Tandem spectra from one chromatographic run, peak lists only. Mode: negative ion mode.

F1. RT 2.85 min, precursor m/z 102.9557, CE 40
Tall [>30%]: 57.0338; 80.0643

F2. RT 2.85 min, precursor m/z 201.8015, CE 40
Tall [>30%]: 156.9980; 164.8352; 166.8329; 201.8020
Medium [10-30%]: 129.0032
Short [<10%]: 70.9079; 123.8760; 165.8868

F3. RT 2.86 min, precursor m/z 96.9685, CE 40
Tall [>30%]: 78.9580
Short [<10%]: 79.9562

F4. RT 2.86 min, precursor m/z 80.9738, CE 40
Tall [>30%]: 52.0135

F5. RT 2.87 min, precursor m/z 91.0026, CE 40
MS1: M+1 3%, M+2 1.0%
Tall [>30%]: 68.4020; 82.8810

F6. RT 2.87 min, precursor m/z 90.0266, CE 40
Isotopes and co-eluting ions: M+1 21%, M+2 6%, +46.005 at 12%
Tall [>30%]: 90.0267
Medium [10-30%]: 82.2688

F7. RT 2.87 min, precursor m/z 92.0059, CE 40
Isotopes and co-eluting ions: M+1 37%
Tall [>30%]: 83.0236

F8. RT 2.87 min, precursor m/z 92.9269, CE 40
Tall [>30%]: 92.9271
Medium [10-30%]: 60.4151

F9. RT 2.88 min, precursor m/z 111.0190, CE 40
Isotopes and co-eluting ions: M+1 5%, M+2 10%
Tall [>30%]: 111.0188
Medium [10-30%]: 51.9780; 62.4567

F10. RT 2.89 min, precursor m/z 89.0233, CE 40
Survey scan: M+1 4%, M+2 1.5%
Tall [>30%]: 89.0233
Short [<10%]: 71.0129; 87.0079

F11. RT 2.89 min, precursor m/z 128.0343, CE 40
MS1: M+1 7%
Tall [>30%]: 128.0341
Medium [10-30%]: 51.3131

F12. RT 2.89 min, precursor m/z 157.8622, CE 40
Tall [>30%]: 130.9826
Medium [10-30%]: 70.9977; 86.9927; 102.9875; 114.9877; 157.8621
Short [<10%]: 103.9881; 122.8930; 125.8725; 127.8687; 131.0164; 131.9840

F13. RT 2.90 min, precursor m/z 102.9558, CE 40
Tall [>30%]: 62.7854; 65.2215

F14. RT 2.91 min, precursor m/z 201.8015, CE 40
Tall [>30%]: 156.9982; 164.8352; 166.8324; 201.8011
Medium [10-30%]: 129.0031
Short [<10%]: 89.0224; 123.8770; 156.9105; 158.8453; 165.8341

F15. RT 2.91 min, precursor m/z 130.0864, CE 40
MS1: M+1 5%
Tall [>30%]: 130.0865
Medium [10-30%]: 102.9882
Short [<10%]: 94.0770

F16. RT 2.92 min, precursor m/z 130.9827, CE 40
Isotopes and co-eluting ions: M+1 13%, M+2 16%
Tall [>30%]: 57.9340; 102.9875; 115.9195

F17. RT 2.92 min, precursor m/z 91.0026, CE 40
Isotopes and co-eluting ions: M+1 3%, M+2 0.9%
Tall [>30%]: 55.4168; 55.7867; 63.3064; 69.4180

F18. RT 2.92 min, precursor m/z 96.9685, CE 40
Tall [>30%]: 78.9580
Short [<10%]: 79.9563

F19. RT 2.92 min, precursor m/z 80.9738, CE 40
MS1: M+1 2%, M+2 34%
Tall [>30%]: 60.3092; 74.8349

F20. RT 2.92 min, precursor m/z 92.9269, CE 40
Tall [>30%]: 92.9276
Medium [10-30%]: 80.1574; 80.1691

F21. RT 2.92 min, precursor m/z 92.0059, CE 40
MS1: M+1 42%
Tall [>30%]: 54.4183; 60.0819

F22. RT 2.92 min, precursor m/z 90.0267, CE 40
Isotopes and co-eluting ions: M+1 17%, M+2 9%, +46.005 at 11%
Tall [>30%]: 90.0266
Medium [10-30%]: 53.9718; 72.2357

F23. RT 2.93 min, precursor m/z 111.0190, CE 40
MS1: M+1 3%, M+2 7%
Tall [>30%]: 111.0188
Medium [10-30%]: 57.8992; 79.9022

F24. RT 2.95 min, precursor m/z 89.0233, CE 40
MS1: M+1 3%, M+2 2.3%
Tall [>30%]: 89.0233
Short [<10%]: 56.0692; 71.0125; 87.0078

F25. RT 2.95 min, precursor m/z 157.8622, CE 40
Tall [>30%]: 102.9877; 130.9827
Medium [10-30%]: 70.9978; 86.9927; 114.9879; 157.8621
Short [<10%]: 61.9873; 103.9886; 122.8937; 125.8722; 127.8698; 131.9835

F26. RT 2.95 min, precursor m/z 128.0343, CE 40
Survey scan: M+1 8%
Tall [>30%]: 128.0348
Medium [10-30%]: 61.9870; 88.0396

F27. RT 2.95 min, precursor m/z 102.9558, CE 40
Tall [>30%]: 58.0316; 59.6103; 91.7245

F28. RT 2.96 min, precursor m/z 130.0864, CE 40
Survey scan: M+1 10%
Tall [>30%]: 130.0867
Medium [10-30%]: 102.9880
Short [<10%]: 88.0389

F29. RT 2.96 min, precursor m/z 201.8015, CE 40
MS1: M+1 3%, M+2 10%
Tall [>30%]: 156.9986; 164.8351; 166.8325; 201.8018
Medium [10-30%]: 123.8766; 129.0040
Short [<10%]: 57.0476; 93.0711; 130.0052; 158.8436; 164.8658; 165.8390; 192.9534

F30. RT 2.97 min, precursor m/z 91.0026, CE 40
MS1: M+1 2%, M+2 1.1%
Tall [>30%]: 53.5008; 59.0041; 60.6369; 73.3040

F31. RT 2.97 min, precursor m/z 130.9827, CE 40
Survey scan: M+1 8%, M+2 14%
Tall [>30%]: 102.9874; 115.9199

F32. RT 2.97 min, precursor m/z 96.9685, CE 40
Tall [>30%]: 78.9580
Short [<10%]: 79.9562

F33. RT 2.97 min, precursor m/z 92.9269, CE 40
Tall [>30%]: 92.9269
Medium [10-30%]: 67.8645

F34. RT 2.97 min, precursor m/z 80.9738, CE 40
Tall [>30%]: 75.7718

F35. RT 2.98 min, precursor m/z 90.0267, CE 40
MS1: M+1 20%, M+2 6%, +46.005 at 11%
Tall [>30%]: 90.0269
Medium [10-30%]: 62.8766

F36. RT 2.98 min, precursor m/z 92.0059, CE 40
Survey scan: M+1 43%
Tall [>30%]: 70.6165; 72.2207

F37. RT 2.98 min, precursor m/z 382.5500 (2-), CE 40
Tall [>30%]: 78.9577; 134.0456
Medium [10-30%]: 120.7413; 206.0660
Short [<10%]: 85.9582; 117.7615; 170.9927

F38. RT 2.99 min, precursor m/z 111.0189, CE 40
Tall [>30%]: 111.0190
Medium [10-30%]: 110.9245

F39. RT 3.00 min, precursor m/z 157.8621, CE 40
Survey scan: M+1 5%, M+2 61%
Tall [>30%]: 102.9877; 130.9827
Medium [10-30%]: 70.9979; 86.9927; 114.9878; 157.8624
Short [<10%]: 61.9874; 103.9885; 122.8935; 125.8722; 127.8697; 131.9845

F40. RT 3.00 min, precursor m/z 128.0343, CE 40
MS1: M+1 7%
Tall [>30%]: 128.0349
Medium [10-30%]: 57.0110; 88.0396; 105.0305

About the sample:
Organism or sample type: Homo sapiens
MS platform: Thermo Q Exactive HF-X Orbitrap
Genotype: ESRP1 knockdown (shRNA)
Method: negative ion mode
Strain: SNU-668 Erastin-resistant
Material: gastric cancer cells
Sample: chromatography: Reversed phase; ACQUITY UPLC HSS T3 (100 x 2.1 mm, 1.8 µm); sample source: siESRP1_1
Study: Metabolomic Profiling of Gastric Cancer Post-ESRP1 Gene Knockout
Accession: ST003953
